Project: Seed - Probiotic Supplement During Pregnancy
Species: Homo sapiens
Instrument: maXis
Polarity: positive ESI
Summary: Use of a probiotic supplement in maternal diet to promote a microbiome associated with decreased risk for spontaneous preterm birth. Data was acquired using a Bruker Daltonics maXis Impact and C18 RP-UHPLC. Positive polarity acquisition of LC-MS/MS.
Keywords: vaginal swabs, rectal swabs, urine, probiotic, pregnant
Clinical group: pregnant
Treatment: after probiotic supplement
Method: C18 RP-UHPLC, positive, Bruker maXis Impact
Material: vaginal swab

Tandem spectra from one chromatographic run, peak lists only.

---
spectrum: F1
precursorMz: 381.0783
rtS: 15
peakList:
  - [81.031, 5]
  - [84.082, 6]
  - [114.066, 4]
  - [116.068, 4]
  - [129.103, 4]
  - [136.061, 6]
  - [140.982, 4]
  - [150.091, 14]
  - [158.029, 6]
  - [162.050, 5]
  - [163.965, 5]
  - [170.997, 6]
  - [173.026, 4]
  - [182.117, 4]
  - [186.112, 6]
  - [189.008, 6]
  - [191.037, 6]
  - [198.113, 7]
  - [200.080, 5]
  - [202.069, 5]
  - [203.051, 100]
  - [203.111, 4]
  - [204.051, 5]
  - [207.018, 4]
  - [214.004, 3]
  - [216.122, 22]
  - [217.065, 4]
  - [217.129, 4]
  - [218.089, 5]
  - [233.061, 4]
  - [241.114, 4]
  - [295.133, 4]
  - [297.142, 24]
  - [298.148, 4]
  - [345.163, 6]
  - [346.167, 4]

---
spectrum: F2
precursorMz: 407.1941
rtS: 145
peakList:
  - [70.063, 9]
  - [120.079, 24]
  - [121.082, 4]
  - [177.103, 6]
  - [203.102, 27]
  - [204.105, 4]
  - [347.166, 100]
  - [348.170, 13]
  - [349.166, 4]
  - [407.190, 5]

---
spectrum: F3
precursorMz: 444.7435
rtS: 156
peakList:
  - [84.081, 4]
  - [86.096, 54]
  - [87.054, 4]
  - [87.098, 6]
  - [120.080, 5]
  - [128.109, 4]
  - [129.100, 8]
  - [130.080, 4]
  - [147.111, 5]
  - [159.077, 3]
  - [172.069, 4]
  - [173.127, 100]
  - [174.132, 6]
  - [199.183, 4]
  - [200.135, 4]
  - [201.123, 19]
  - [215.140, 3]
  - [216.095, 4]
  - [247.127, 15]
  - [254.145, 4]
  - [258.143, 9]
  - [273.120, 3]
  - [276.151, 5]
  - [442.170, 4]

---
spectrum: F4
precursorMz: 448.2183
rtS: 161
peakList:
  - [84.080, 5]
  - [86.098, 5]
  - [102.049, 4]
  - [110.069, 5]
  - [120.080, 14]
  - [129.061, 4]
  - [129.103, 9]
  - [130.087, 4]
  - [136.076, 6]
  - [140.082, 4]
  - [147.113, 6]
  - [166.061, 5]
  - [167.090, 15]
  - [173.092, 4]
  - [178.059, 15]
  - [195.088, 22]
  - [213.083, 6]
  - [221.054, 4]
  - [226.087, 3]
  - [238.089, 3]
  - [251.115, 3]
  - [252.099, 3]
  - [294.179, 8]
  - [296.120, 5]
  - [309.127, 7]
  - [314.129, 10]
  - [391.193, 100]
  - [392.202, 11]
  - [407.168, 4]
  - [445.213, 4]

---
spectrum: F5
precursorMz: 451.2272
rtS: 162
peakList:
  - [84.080, 6]
  - [86.097, 4]
  - [110.069, 4]
  - [116.070, 4]
  - [120.080, 8]
  - [129.098, 4]
  - [130.085, 6]
  - [140.063, 4]
  - [167.093, 9]
  - [178.057, 5]
  - [195.086, 15]
  - [207.108, 5]
  - [211.143, 4]
  - [213.085, 4]
  - [238.084, 4]
  - [391.192, 100]
  - [392.196, 17]

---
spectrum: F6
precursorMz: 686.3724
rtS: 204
peakList:
  - [84.043, 6]
  - [136.075, 8]
  - [143.120, 5]
  - [155.079, 25]
  - [171.111, 5]
  - [201.115, 5]
  - [240.169, 9]
  - [267.154, 6]
  - [268.165, 16]
  - [286.141, 8]
  - [383.192, 21]
  - [384.189, 7]
  - [412.267, 6]
  - [440.247, 10]
  - [514.288, 100]
  - [515.288, 23]
  - [516.298, 8]
  - [622.031, 7]

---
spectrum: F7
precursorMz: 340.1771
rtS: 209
peakList:
  - [105.032, 100]
  - [163.071, 85]
  - [338.171, 41]
  - [340.175, 91]

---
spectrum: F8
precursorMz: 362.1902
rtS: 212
peakList:
  - [89.058, 11]
  - [105.032, 12]
  - [111.041, 8]
  - [157.105, 15]
  - [163.071, 9]
  - [228.186, 15]
  - [233.072, 10]
  - [245.067, 17]
  - [359.684, 13]
  - [362.190, 100]

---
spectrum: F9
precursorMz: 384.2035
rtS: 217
peakList:
  - [86.096, 14]
  - [89.058, 16]
  - [183.113, 13]
  - [201.124, 15]
  - [211.070, 12]
  - [384.203, 100]

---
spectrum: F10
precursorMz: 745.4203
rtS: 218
peakList:
  - [129.100, 17]
  - [136.077, 8]
  - [199.106, 8]
  - [245.128, 4]
  - [259.168, 5]
  - [311.202, 5]
  - [429.167, 4]
  - [520.300, 4]
  - [742.411, 5]
  - [745.420, 100]

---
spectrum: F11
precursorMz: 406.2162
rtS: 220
peakList:
  - [89.058, 5]
  - [133.085, 4]
  - [135.001, 3]
  - [189.048, 3]
  - [196.085, 3]
  - [233.073, 5]
  - [264.121, 3]
  - [403.212, 3]
  - [403.707, 4]
  - [406.216, 100]

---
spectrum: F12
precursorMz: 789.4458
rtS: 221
peakList:
  - [86.096, 3]
  - [129.101, 2]
  - [135.002, 2]
  - [199.108, 5]
  - [226.116, 2]
  - [789.447, 100]

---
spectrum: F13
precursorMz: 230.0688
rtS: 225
peakList:
  - [77.038, 9]
  - [78.042, 2]
  - [92.999, 5]
  - [100.990, 4]
  - [105.032, 84]
  - [106.037, 6]
  - [117.000, 4]
  - [145.016, 6]
  - [145.087, 7]
  - [147.981, 11]
  - [149.059, 30]
  - [150.061, 3]
  - [158.095, 2]
  - [160.111, 5]
  - [160.990, 100]
  - [161.993, 8]
  - [162.991, 2]
  - [165.993, 9]
  - [179.000, 66]
  - [179.969, 3]
  - [180.003, 4]
  - [184.002, 6]
  - [197.011, 26]
  - [198.014, 2]
  - [215.023, 6]

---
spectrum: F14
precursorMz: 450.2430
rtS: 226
peakList:
  - [89.059, 3]
  - [105.032, 1]
  - [129.099, 1]
  - [133.085, 2]
  - [160.990, 1]
  - [177.112, 1]
  - [233.074, 1]
  - [365.140, 1]
  - [447.235, 3]
  - [447.741, 2]
  - [448.244, 2]
  - [450.242, 100]

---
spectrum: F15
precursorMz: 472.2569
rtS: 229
peakList:
  - [89.059, 1]
  - [99.988, 1]
  - [133.084, 1]
  - [144.079, 1]
  - [218.098, 1]
  - [223.066, 1]
  - [233.071, 2]
  - [251.078, 1]
  - [261.105, 2]
  - [447.731, 1]
  - [469.244, 3]
  - [469.748, 4]
  - [470.245, 1]
  - [472.256, 100]

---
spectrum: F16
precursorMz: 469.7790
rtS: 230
peakList:
  - [467.220, 49]
  - [467.268, 100]

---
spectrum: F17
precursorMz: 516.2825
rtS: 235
peakList:
  - [89.059, 2]
  - [121.082, 1]
  - [129.101, 1]
  - [133.083, 1]
  - [166.091, 1]
  - [306.144, 1]
  - [333.068, 1]
  - [513.272, 3]
  - [513.767, 1]
  - [514.269, 1]
  - [516.282, 100]

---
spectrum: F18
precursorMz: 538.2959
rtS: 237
peakList:
  - [89.058, 2]
  - [129.101, 1]
  - [144.077, 1]
  - [218.097, 1]
  - [451.178, 1]
  - [535.287, 2]
  - [535.793, 1]
  - [538.296, 100]

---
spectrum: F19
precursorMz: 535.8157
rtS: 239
peakList:
  - [86.095, 97]
  - [89.056, 85]
  - [133.083, 100]
  - [155.099, 82]

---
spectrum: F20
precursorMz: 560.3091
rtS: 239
peakList:
  - [89.061, 1]
  - [133.084, 1]
  - [177.111, 1]
  - [337.104, 1]
  - [557.301, 2]
  - [557.803, 1]
  - [558.302, 1]
  - [560.309, 100]

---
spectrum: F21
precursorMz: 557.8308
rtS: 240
peakList:
  - [110.068, 61]
  - [129.101, 67]
  - [133.086, 87]
  - [166.088, 70]
  - [175.114, 74]
  - [221.138, 100]
  - [349.208, 54]

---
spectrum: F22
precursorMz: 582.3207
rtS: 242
peakList:
  - [89.054, 1]
  - [133.085, 2]
  - [144.080, 1]
  - [579.315, 2]
  - [579.824, 1]
  - [582.322, 100]

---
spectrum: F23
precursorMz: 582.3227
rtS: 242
peakList:
  - [129.098, 1]
  - [131.069, 1]
  - [133.084, 1]
  - [165.091, 1]
  - [579.310, 1]
  - [580.308, 2]
  - [582.323, 100]

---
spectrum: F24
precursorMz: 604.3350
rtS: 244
peakList:
  - [89.058, 1]
  - [133.083, 2]
  - [144.076, 1]
  - [177.112, 3]
  - [221.138, 1]
  - [601.322, 2]
  - [601.829, 1]
  - [604.334, 100]

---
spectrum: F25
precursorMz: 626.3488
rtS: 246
peakList:
  - [89.058, 2]
  - [332.957, 1]
  - [394.972, 2]
  - [414.981, 2]
  - [415.979, 1]
  - [456.994, 1]
  - [477.992, 2]
  - [478.990, 3]
  - [540.005, 2]
  - [541.014, 5]
  - [542.016, 1]
  - [559.020, 2]
  - [622.034, 3]
  - [623.032, 61]
  - [623.344, 2]
  - [623.844, 1]
  - [624.033, 18]
  - [626.348, 100]

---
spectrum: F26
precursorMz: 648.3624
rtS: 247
peakList:
  - [89.060, 2]
  - [117.091, 1]
  - [129.102, 1]
  - [133.085, 2]
  - [144.074, 1]
  - [166.086, 1]
  - [177.112, 1]
  - [233.078, 1]
  - [337.106, 3]
  - [639.356, 1]
  - [645.306, 1]
  - [645.359, 1]
  - [645.861, 1]
  - [648.362, 100]

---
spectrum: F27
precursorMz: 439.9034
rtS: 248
peakList:
  - [86.098, 12]
  - [144.075, 18]
  - [233.078, 25]
  - [321.117, 18]
  - [437.247, 46]
  - [437.896, 52]
  - [438.236, 41]
  - [439.905, 100]

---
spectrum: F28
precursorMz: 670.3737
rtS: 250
peakList:
  - [89.058, 1]
  - [133.084, 2]
  - [144.076, 2]
  - [166.089, 2]
  - [177.111, 3]
  - [221.137, 1]
  - [622.027, 2]
  - [667.370, 2]
  - [670.375, 100]

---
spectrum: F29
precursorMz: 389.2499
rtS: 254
peakList:
  - [217.080, 11]
  - [389.249, 100]

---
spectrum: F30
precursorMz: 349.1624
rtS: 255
peakList:
  - [229.074, 4]
  - [333.206, 8]
  - [349.161, 100]
